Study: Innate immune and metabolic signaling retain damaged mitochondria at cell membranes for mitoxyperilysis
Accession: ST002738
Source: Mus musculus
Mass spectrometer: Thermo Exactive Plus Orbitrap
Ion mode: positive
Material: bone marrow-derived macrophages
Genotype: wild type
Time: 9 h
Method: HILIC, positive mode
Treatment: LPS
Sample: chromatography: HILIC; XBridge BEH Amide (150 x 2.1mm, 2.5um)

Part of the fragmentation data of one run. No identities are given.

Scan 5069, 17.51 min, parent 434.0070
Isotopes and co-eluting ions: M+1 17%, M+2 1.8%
* 104.992   999
* 105.996   231
* 186.995   157
* 187.999   101

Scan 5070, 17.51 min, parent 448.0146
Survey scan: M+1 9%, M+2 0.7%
* 120.003   999

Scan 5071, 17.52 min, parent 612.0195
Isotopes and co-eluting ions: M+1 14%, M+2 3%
* 120.003   999
* 202.006   83
* 186.995   56
* 104.992   55
* 284.009   50

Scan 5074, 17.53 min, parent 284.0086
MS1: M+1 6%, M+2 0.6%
* 120.003   999

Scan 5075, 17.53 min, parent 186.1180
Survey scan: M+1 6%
* 186.118   999
* 147.082   13
* 180.569   12
* 80.753   12
* 93.552   11
* 107.801   10
* 60.088   10

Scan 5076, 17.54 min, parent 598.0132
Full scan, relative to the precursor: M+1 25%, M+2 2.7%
* 104.992   999
* 186.995   799
* 187.999   306
* 105.996   158
* 268.998   81
* 270.001   61

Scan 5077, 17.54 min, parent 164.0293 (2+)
* 120.003   999
* 62.982   789
* 164.029   465

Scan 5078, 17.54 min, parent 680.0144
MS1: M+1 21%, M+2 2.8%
* 186.995   999
* 104.992   668
* 187.999   315
* 268.998   253
* 270.001   147
* 105.996   93

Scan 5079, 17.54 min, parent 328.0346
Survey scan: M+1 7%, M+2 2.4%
* 164.029   999
* 120.003   367
* 62.982   73

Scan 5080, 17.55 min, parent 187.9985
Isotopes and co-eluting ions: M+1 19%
* 104.992   999
* 105.996   901

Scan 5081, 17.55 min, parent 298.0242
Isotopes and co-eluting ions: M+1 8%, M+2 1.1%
* 134.019   999

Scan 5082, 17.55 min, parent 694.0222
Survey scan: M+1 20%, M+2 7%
* 120.003   999
* 284.009   152
* 202.006   128
* 186.995   92
* 104.992   60
